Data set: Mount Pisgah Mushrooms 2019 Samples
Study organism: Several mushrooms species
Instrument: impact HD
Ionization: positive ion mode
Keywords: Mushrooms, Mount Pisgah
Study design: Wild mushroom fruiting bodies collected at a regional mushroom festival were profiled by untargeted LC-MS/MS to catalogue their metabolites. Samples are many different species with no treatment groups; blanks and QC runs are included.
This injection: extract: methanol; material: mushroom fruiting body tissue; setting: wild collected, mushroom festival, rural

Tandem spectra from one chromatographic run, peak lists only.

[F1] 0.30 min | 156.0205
68.019/11
81.016/5
82.023/10
83.031/25
93.017/22
95.033/100
96.036/9
109.056/3
110.046/61
111.031/3
111.048/3
112.018/3
136.051/3
154.112/16
156.021/8

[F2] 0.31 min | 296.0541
72.049/6
86.032/5
86.068/33
87.004/5
87.013/4
95.032/5
104.080/100
105.083/5
116.045/8
117.981/8
118.060/5
132.078/7
138.032/4
154.111/4
156.044/4
158.059/6
161.046/7
161.974/35
163.970/6
191.063/4
212.113/11
230.123/37
231.126/4
236.977/24
258.120/15
260.101/8
276.130/9
296.052/7

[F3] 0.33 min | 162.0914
60.049/4
70.034/4
77.010/3
84.015/9
84.999/47
96.052/6
98.032/14
100.049/3
102.064/95
103.012/81
105.018/3
110.045/4
123.019/3
160.118/3
162.092/100

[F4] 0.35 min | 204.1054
58.034/2
70.033/2
71.019/8
81.004/2
84.016/2
84.052/2
85.000/28
85.057/2
96.055/2
98.033/2
98.069/5
99.017/44
100.020/2
109.002/6
116.048/2
118.061/2
120.055/3
126.030/2
127.015/6
128.047/3
138.031/2
144.080/4
145.027/18
146.033/2
158.105/15
186.093/21
187.096/2
204.105/100

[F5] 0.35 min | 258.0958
86.068/9
98.957/4
104.081/18
124.015/100
124.975/29
125.018/6
166.042/4
184.054/17

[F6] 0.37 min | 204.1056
70.034/4
71.017/19
71.033/4
81.006/6
84.015/7
85.000/64
85.057/6
86.068/10
88.048/4
98.032/4
98.069/10
99.016/59
109.002/7
127.015/13
128.047/7
129.056/4
134.054/4
138.032/6
142.102/4
144.044/5
144.080/10
145.027/20
158.106/81
159.107/7
184.080/3
186.094/27
187.097/4
204.106/100

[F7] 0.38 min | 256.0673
84.052/2
86.068/7
98.957/5
104.080/18
112.025/3
124.015/100
124.975/26
125.018/5
166.042/4
184.054/16

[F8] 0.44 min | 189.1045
83.031/4
84.015/100
84.052/2
85.000/9
85.019/3
86.067/4
94.986/3
102.028/7
112.013/3
112.050/2
130.026/54
131.030/2
142.100/4
143.096/2
172.077/21

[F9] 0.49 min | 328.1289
91.026/6
97.001/4
103.027/7
105.043/5
112.013/6
120.056/100
121.059/6
127.014/6
130.041/7
131.025/7
132.057/45
143.034/8
144.058/9
149.038/4
156.059/4
161.047/13
162.071/10
166.065/36
178.066/10
198.073/5
202.069/5
244.081/6
246.098/19
264.110/56
265.112/7
292.105/38
293.109/5
310.117/20

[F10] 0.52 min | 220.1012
85.035/14
86.031/11
86.068/63
90.027/39
95.023/19
97.996/52
103.028/14
105.043/11
113.034/10
120.056/59
124.051/100
125.056/14
130.042/28
130.060/11
131.044/10
132.019/40
132.078/13
133.023/11
137.082/12
142.063/36
146.060/18
157.054/16
158.037/47
166.065/14
175.067/23
184.077/31
202.089/29
202.125/20

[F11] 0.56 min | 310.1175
87.003/6
91.026/12
97.002/7
103.027/9
105.043/8
120.056/100
121.059/8
130.040/8
131.026/7
132.057/43
134.072/7
136.051/10
143.035/10
144.058/13
156.057/6
161.048/10
162.070/9
166.066/25
178.067/7
180.067/12
198.075/10
202.066/7
244.082/8
246.097/20
264.109/37
265.112/6
292.105/18
310.118/8

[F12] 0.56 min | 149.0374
77.009/47
78.015/3
79.025/21
84.015/15
84.052/7
91.026/15
92.030/4
93.029/4
93.044/4
94.036/4
95.021/14
102.017/3
103.027/100
105.018/44
107.024/4

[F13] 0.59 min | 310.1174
87.003/7
91.025/8
97.001/9
103.028/10
105.043/9
112.013/9
120.056/100
121.057/8
127.014/10
130.026/8
130.041/12
131.025/11
132.057/47
136.053/10
143.035/9
144.059/9
156.058/8
161.047/11
162.070/13
166.067/30
174.071/6
180.068/23
198.073/7
202.068/5
244.140/5
246.096/18
264.109/58
292.105/14

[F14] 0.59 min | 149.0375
77.009/52
79.024/16
84.016/29
84.051/11
85.000/5
91.026/25
95.020/14
102.016/6
103.028/100
104.032/7
105.018/34
108.054/6

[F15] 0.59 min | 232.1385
70.036/2
71.038/2
74.030/3
84.016/4
84.052/5
84.999/100
86.068/13
100.049/12
117.051/2
127.009/4
129.053/5
129.080/2
132.077/4
140.046/2
144.079/10
158.057/2
173.059/6
176.071/3
214.122/2
232.139/10

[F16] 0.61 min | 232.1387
70.034/2
74.031/3
84.051/5
84.999/100
86.002/3
86.067/13
87.071/2
91.027/2
100.049/7
116.045/3
126.066/2
127.008/5
129.055/2
132.078/5
144.080/13
173.061/7
232.136/10

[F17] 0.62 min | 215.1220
70.034/42
72.050/33
77.006/3
84.051/4
84.930/5
86.066/10
93.016/4
96.017/4
98.035/3
100.048/8
110.023/4
110.047/4
111.020/4
112.085/5
116.045/100
117.035/4
123.058/4
127.017/3
128.047/4
132.057/5
132.077/4
139.066/4
141.041/4
144.058/4
152.118/3
169.074/6
188.016/4
197.025/5

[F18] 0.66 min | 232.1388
74.029/5
84.052/3
85.000/100
86.003/5
86.068/11
100.048/4
110.046/2
117.047/3
120.055/2
127.007/3
129.055/3
132.079/4
144.080/11
173.060/8
184.114/2
232.136/6

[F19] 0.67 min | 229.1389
69.038/3
70.034/37
72.051/6
72.906/3
84.016/8
84.051/5
85.000/100
86.068/46
100.048/7
107.022/4
109.996/4
110.045/11
116.045/52
119.063/3
122.050/4
127.009/6
129.077/3
140.052/4
142.063/4
143.066/4
144.078/9
151.981/3
156.060/4
166.068/4
167.048/3
173.059/9
184.113/6
229.140/7

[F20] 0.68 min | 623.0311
289.931/4
331.943/9
351.953/6
393.964/15
413.970/11
415.967/10
455.984/15
457.977/5
475.989/16
477.985/32
540.004/86
541.006/8
558.016/27
623.032/100

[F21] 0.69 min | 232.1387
70.035/3
74.030/4
84.051/4
84.999/100
86.003/2
86.068/12
110.044/3
144.079/10
173.062/8
232.138/8

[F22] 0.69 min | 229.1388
69.040/4
70.034/36
72.050/11
84.017/4
84.051/5
84.999/100
86.068/51
87.070/4
96.054/3
98.949/3
100.049/8
103.027/4
110.046/6
113.083/3
116.046/58
117.046/4
126.981/3
127.008/7
129.050/3
129.076/3
132.075/4
144.081/8
154.101/3
166.103/7
173.061/6
183.072/3
184.114/5
229.139/3

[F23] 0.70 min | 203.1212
86.068/5
91.026/7
115.028/20
116.033/3
117.033/13
118.040/100
119.042/2
130.041/18
132.057/22
142.042/23
143.050/42
144.058/30
146.037/77
155.039/3
159.070/13
160.054/2
170.039/13
188.052/12

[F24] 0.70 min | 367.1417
118.041/10
130.040/26
132.057/17
144.058/38
146.037/78
147.040/12
156.059/42
168.061/14
170.038/18
172.042/12
182.038/6
183.072/16
184.056/8
186.073/8
188.051/100
189.055/15
202.067/12
218.049/13
229.081/44
230.079/7
258.096/13
276.109/16
281.135/14
303.123/9
314.089/6
332.102/26
349.130/8
365.099/8

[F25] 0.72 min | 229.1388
69.040/4
70.034/43
72.050/12
83.030/3
84.017/5
84.052/9
84.999/100
86.031/3
86.068/91
87.072/6
96.053/4
100.047/5
109.013/5
113.042/3
116.045/82
121.003/3
121.039/3
123.022/3
127.010/9
129.050/4
129.079/3
136.999/3
142.062/6
144.079/5
166.102/5
173.062/8
184.116/7
229.141/8

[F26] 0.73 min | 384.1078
120.055/10
136.039/15
146.037/4
162.057/22
163.058/2
188.039/16
192.033/18
198.073/3
206.050/14
234.047/18
252.058/100
253.061/12
301.107/4
384.108/3

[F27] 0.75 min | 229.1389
69.038/6
70.034/45
72.048/6
84.016/3
84.052/7
84.999/96
86.068/91
87.072/4
93.041/3
100.050/4
107.061/4
109.012/3
113.081/3
116.045/100
117.047/5
120.054/3
127.009/5
129.057/3
131.060/3
132.078/4
134.037/3
144.078/13
166.103/5
167.049/3
173.061/9
184.115/5
196.090/6
229.138/4

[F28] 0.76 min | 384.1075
97.001/2
120.055/10
136.039/12
146.038/3
148.039/3
154.028/2
162.057/24
163.060/3
176.086/2
188.042/16
189.052/2
192.033/12
198.074/4
202.068/2
206.050/10
234.046/14
235.051/2
246.099/3
252.058/100
253.061/10
264.110/3
301.105/7
349.131/2
384.106/3

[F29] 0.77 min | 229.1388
69.038/6
70.034/50
71.037/3
82.035/5
84.051/6
84.999/100
86.067/79
95.030/3
105.044/5
109.014/4
112.023/3
116.045/93
117.030/3
117.049/3
121.040/3
124.050/3
127.008/3
130.028/3
142.064/3
144.079/7
166.102/10
167.048/4
169.113/3
173.060/4
184.113/7
195.059/4
196.087/3
229.137/6

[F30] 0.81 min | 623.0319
269.921/4
289.934/5
331.943/9
351.952/8
373.958/4
393.964/19
413.970/12
415.966/12
455.983/16
457.979/5
475.990/16
477.985/31
540.004/88
541.007/9
558.015/26
623.032/100

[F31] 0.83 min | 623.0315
269.925/5
289.934/6
331.945/10
351.950/8
353.949/5
393.964/20
413.971/13
415.967/13
455.983/18
457.979/6
475.990/22
477.985/36
540.004/92
541.007/10
558.015/30
623.032/100

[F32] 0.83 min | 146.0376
65.007/8
84.014/10
89.010/5
90.016/8
91.026/80
92.029/6
95.021/3
103.029/4
111.993/4
113.005/3
114.007/4
115.030/24
116.032/8
117.032/100
118.041/65
119.044/4
127.015/3
127.028/4
128.027/12
129.022/8
134.036/3
142.042/7
143.050/39
144.029/3
144.059/41
146.036/5

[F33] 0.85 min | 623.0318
287.933/4
289.930/6
290.918/5
291.927/5
331.943/10
351.952/9
353.949/5
393.964/22
395.960/5
413.971/14
415.967/12
455.983/18
457.979/6
475.989/21
477.985/39
478.984/5
540.004/96
541.006/10
558.013/30
623.032/100

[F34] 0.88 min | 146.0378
65.005/3
84.016/3
89.010/5
90.016/9
91.026/100
92.027/5
103.028/3
111.996/4
113.004/5
115.028/30
116.033/10
117.032/86
118.040/70
123.989/2
127.030/6
128.025/13
129.021/3
142.041/6
143.050/30
144.022/2
144.058/37
146.039/6

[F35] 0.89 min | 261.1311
70.035/5
84.015/100
84.052/4
85.018/5
86.067/74
96.017/6
102.030/9
103.027/5
120.056/11
126.982/5
128.045/4
129.042/4
129.079/6
130.026/24
132.077/21
140.049/4
142.028/16
144.059/10
146.034/6
152.084/8
156.046/4
159.071/4
169.067/17
170.042/7
170.098/11
175.100/5
198.094/28
244.104/11

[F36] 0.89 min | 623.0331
269.922/4
331.943/10
351.950/6
393.964/21
413.970/11
415.966/10
455.983/16
457.980/5
475.989/14
477.985/30
540.004/85
541.008/7
558.014/28
623.031/100

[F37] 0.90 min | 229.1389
69.038/7
70.034/40
72.050/6
85.001/2
86.068/67
87.071/3
116.045/100
117.048/3
184.114/2

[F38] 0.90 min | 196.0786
91.026/14
93.042/2
95.030/5
98.033/3
103.027/10
105.019/2
105.043/12
106.042/2
107.023/10
108.030/8
109.038/8
117.033/6
118.016/9
118.040/53
119.047/15
120.056/2
121.040/39
123.055/8
133.041/30
134.039/4
135.044/23
137.037/9
146.013/3
150.069/100
151.072/5
161.038/7

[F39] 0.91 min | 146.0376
65.007/5
77.009/2
84.016/2
86.068/2
89.011/6
90.017/8
91.026/100
92.029/6
105.019/2
111.993/2
113.003/4
115.028/25
116.032/9
117.032/83
118.039/73
119.042/6
126.021/3
128.025/13
129.030/4
142.041/7
143.050/44
144.057/49
146.037/5

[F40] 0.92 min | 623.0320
331.944/7
351.950/6
373.954/4
393.964/19
395.958/4
413.972/11
415.967/11
455.983/15
457.978/5
475.988/15
477.986/30
540.004/91
541.005/10
558.014/28
623.032/100

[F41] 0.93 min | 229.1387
69.039/4
70.034/38
72.050/8
86.067/72
116.045/100
117.049/5
156.058/2
166.102/3
184.115/4

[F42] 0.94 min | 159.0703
72.050/2
90.018/6
91.027/5
98.033/4
99.040/3
103.029/8
104.004/3
105.042/10
115.029/74
116.025/12
117.032/99
118.015/4
118.039/13
119.035/3
126.014/3
128.026/2
129.030/3
130.041/100
131.048/12
132.057/81
133.059/12
140.026/8
142.044/25
143.049/13
157.053/5
159.069/18

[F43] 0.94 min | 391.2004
86.069/7
116.045/9
120.055/4
128.082/6
129.080/8
144.057/4
146.038/18
150.069/5
164.086/19
184.077/5
188.052/50
189.055/8
194.099/8
196.114/7
205.080/9
212.111/20
213.116/5
216.108/11
230.123/100
231.127/13
248.135/5
307.154/31
308.158/7
309.170/30
310.173/4
339.181/5
355.178/21
357.192/12

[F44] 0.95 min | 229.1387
69.039/3
70.034/31
72.050/10
86.068/56
116.045/100
117.049/3
184.113/3
196.090/2
229.138/2

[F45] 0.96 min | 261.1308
70.033/14
84.015/100
84.999/7
85.014/5
86.067/81
102.028/21
103.028/7
120.055/11
129.077/6
130.025/41
132.058/12
132.078/43
135.054/6
142.027/26
144.058/9
146.040/13
152.084/16
156.045/6
159.069/9
169.065/8
170.037/11
170.098/25
175.099/6
177.069/6
188.053/14
198.094/50
199.101/6
244.102/25

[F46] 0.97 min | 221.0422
103.028/2
107.034/22
108.042/72
109.045/4
120.056/12
146.049/3
158.048/3
159.058/8
168.036/2
169.043/6
170.050/7
185.063/76
186.071/100
187.073/6
221.042/21

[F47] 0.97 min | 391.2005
86.068/6
116.045/7
129.078/6
146.038/12
150.070/8
164.086/18
182.098/5
188.051/45
189.055/6
194.100/7
196.114/5
198.096/5
205.081/6
212.110/19
216.108/8
229.137/6
230.122/100
231.127/10
242.087/7
248.134/6
307.154/28
308.157/6
309.170/22
339.176/5
355.178/29
356.181/4
357.194/6
373.187/11

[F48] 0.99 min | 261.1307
70.034/4
84.016/100
84.051/6
84.999/4
86.030/4
86.067/72
87.071/9
102.029/13
110.042/5
114.031/6
130.027/30
132.057/5
132.078/20
142.027/29
144.059/9
152.087/7
159.072/5
160.076/4
169.066/8
170.039/6
170.096/13
173.040/4
181.034/4
183.094/4
188.052/4
198.094/31
201.104/4
244.101/8

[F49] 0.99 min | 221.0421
79.000/2
84.051/2
103.027/2
107.034/30
108.042/73
109.043/4
120.057/4
159.057/7
160.063/3
169.042/6
170.050/5
185.063/88
186.071/100
187.073/7
221.042/28

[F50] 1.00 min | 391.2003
86.069/3
116.044/6
128.084/4
129.077/5
146.038/6
150.069/7
164.086/17
184.077/4
188.052/17
194.099/5
205.079/3
210.095/3
212.111/20
216.107/5
229.139/6
230.123/100
231.127/11
242.088/5
248.133/6
263.161/3
307.153/31
308.159/5
309.169/16
339.179/4
355.177/23
356.180/3
357.191/6
373.188/5

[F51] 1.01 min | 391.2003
86.069/5
116.045/9
129.077/4
146.037/5
150.070/6
164.086/17
182.099/5
188.052/17
194.063/3
194.098/7
196.117/4
210.095/4
212.111/19
213.116/3
216.107/6
229.138/4
230.123/100
231.128/10
242.088/4
248.136/6
307.154/33
308.158/6
309.169/13
337.167/3
355.176/25
356.181/7
357.191/6
373.190/7
